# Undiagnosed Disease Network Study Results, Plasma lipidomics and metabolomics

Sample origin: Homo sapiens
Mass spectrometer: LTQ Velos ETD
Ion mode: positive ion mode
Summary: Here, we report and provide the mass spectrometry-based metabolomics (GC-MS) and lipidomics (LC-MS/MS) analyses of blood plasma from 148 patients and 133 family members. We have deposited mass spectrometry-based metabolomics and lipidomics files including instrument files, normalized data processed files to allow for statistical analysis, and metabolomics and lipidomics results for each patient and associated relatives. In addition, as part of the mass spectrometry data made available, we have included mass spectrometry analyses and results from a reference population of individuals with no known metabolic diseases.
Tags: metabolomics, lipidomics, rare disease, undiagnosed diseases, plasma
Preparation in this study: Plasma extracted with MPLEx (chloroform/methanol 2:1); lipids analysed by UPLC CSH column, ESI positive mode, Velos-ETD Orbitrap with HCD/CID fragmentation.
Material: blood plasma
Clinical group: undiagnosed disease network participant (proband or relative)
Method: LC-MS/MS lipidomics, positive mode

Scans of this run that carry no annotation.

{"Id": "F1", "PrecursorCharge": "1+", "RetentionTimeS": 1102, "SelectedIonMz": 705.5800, "peaks": [[186.078,11],[185.077,26],[184.073,100],[125.000,3]]}

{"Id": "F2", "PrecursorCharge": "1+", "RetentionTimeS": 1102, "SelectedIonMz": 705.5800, "peaks": [[687.491,12],[686.470,5],[186.058,10],[184.977,31],[183.979,100]]}

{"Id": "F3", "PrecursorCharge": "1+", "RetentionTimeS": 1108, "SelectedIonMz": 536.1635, "peaks": [[415.037,42],[344.976,18],[341.017,15],[326.966,15],[299.061,61],[281.051,100],[223.064,11],[221.084,14],[149.045,48],[147.065,17]]}

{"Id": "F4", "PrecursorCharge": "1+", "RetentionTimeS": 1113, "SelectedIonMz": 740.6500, "peaks": [[722.661,11],[721.719,2],[711.617,1],[710.823,9],[599.523,4],[520.549,1],[502.366,1],[186.038,7],[185.055,23],[184.043,100]]}

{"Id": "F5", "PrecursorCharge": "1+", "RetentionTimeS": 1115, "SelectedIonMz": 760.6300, "peaks": [[760.632,4],[701.556,49],[577.562,100],[555.581,2],[537.571,2],[186.078,7],[185.077,18],[184.073,82],[146.982,9],[125.000,3]]}

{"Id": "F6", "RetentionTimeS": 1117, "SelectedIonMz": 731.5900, "peaks": [[186.077,11],[185.077,26],[184.073,100],[125.000,2],[104.107,1]]}

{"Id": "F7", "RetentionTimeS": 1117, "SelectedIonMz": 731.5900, "peaks": [[713.591,19],[682.128,4],[186.099,11],[184.987,30],[184.045,100]]}

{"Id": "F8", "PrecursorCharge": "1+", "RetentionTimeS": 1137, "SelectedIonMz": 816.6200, "peaks": [[799.467,2],[758.531,100],[757.544,4],[675.514,12],[631.522,22],[493.379,1],[478.339,2],[446.854,1],[385.366,2],[184.142,6]]}

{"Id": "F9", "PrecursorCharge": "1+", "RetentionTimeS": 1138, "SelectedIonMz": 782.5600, "peaks": [[724.569,9],[723.486,100],[722.414,61],[721.316,5],[599.457,25],[598.537,11],[597.615,2],[526.440,2],[496.518,3],[184.049,51]]}

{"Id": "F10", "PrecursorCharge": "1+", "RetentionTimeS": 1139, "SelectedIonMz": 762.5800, "peaks": [[188.081,1],[187.081,10],[186.077,50],[185.077,42],[184.073,100],[127.003,2],[125.000,3]]}

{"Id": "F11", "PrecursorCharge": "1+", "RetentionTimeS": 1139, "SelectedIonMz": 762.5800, "peaks": [[506.436,1],[504.372,1],[499.304,1],[498.335,2],[481.449,1],[188.013,4],[187.127,15],[186.055,69],[185.020,59],[184.010,100]]}

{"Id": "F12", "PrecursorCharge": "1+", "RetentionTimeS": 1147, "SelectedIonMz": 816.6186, "peaks": [[798.851,8],[758.549,100],[757.716,15],[675.626,45],[674.930,32],[631.547,40],[526.434,10],[504.406,9],[502.288,13],[184.052,14]]}

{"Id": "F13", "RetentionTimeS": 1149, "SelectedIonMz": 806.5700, "peaks": [[806.567,36],[747.493,58],[623.501,100],[601.519,29],[524.312,1],[465.237,3],[184.073,13],[146.982,49]]}

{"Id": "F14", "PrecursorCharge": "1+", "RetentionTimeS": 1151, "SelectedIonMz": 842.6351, "peaks": [[840.441,3],[673.406,3],[659.500,48],[637.518,11],[603.468,4],[438.718,3],[312.998,3],[184.073,100],[165.898,3],[146.982,17]]}

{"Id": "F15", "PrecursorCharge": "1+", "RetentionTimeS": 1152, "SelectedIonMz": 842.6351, "peaks": [[784.588,74],[783.510,100],[741.477,1],[659.471,12],[657.560,14],[184.102,5]]}

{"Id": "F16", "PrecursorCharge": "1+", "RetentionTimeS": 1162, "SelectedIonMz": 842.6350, "peaks": [[831.595,2],[824.503,2],[810.807,2],[784.577,100],[783.539,83],[777.549,3],[776.658,6],[775.753,2],[659.548,12],[657.725,14]]}

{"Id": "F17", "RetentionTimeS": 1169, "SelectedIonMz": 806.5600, "peaks": [[806.567,23],[747.493,49],[623.501,100],[601.519,28],[491.254,3],[441.239,1],[184.073,3],[146.982,49]]}

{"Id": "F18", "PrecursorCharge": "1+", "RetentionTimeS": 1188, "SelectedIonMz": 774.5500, "peaks": [[390.277,6],[385.273,23],[292.299,4],[186.077,6],[185.077,20],[184.073,100],[125.000,4],[119.086,2],[105.070,2],[91.054,2]]}

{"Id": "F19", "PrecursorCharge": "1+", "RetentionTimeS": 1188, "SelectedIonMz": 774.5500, "peaks": [[756.480,11],[650.448,3],[649.469,2],[633.460,4],[520.352,4],[390.232,100],[385.231,33],[292.286,2],[185.009,3],[184.005,15]]}

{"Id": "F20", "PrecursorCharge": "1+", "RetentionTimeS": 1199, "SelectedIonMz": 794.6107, "peaks": [[736.523,1],[735.475,100],[611.523,22],[184.857,2],[184.051,57]]}

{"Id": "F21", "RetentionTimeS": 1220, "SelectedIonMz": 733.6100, "peaks": [[186.077,10],[185.077,29],[184.073,100],[124.999,2]]}

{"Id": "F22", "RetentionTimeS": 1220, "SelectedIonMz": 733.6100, "peaks": [[715.501,18],[609.601,3],[591.558,1],[587.701,1],[294.682,1],[185.980,9],[184.985,27],[183.999,100]]}

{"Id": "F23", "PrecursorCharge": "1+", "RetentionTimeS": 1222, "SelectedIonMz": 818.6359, "peaks": [[818.641,3],[800.559,2],[761.177,3],[760.570,100],[759.549,45],[758.744,5],[690.172,4],[677.614,5],[478.397,2],[184.030,26]]}

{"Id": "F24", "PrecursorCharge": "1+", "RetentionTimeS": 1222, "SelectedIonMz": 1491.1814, "peaks": [[944.295,1],[943.521,100],[914.617,1],[884.566,2],[863.609,1],[774.532,10],[760.531,86],[745.663,3],[731.513,57],[713.546,3]]}

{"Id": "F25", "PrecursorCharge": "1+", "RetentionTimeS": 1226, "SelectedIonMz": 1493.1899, "peaks": [[945.650,66],[944.667,100],[943.622,48],[775.677,8],[762.674,51],[761.580,86],[760.627,50],[733.596,31],[732.611,52],[731.653,36]]}

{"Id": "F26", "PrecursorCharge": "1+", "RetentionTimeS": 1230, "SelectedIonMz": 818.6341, "peaks": [[801.834,2],[760.520,100],[759.548,13],[758.495,2],[690.362,2],[689.621,2],[633.666,3],[552.409,5],[550.233,2],[184.007,24]]}

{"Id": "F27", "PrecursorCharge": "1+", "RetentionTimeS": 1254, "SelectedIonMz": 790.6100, "peaks": [[188.082,2],[187.081,9],[186.078,42],[185.077,43],[184.073,100],[127.004,1],[125.000,3]]}

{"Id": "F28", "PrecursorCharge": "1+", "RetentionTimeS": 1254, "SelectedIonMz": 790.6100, "peaks": [[527.402,2],[526.531,2],[188.100,1],[187.023,7],[186.028,32],[185.025,39],[184.018,100]]}

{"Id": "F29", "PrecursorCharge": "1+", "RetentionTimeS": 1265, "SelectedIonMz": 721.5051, "peaks": [[671.164,2],[553.958,3],[504.082,3],[418.034,2],[398.817,3],[329.258,2],[281.303,7],[280.300,22],[185.077,12],[184.073,100]]}

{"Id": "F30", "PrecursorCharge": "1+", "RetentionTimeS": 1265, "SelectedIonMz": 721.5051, "peaks": [[704.502,17],[703.583,20],[678.530,8],[661.576,13],[603.741,10],[597.522,47],[596.589,20],[281.348,9],[184.937,9],[184.030,100]]}
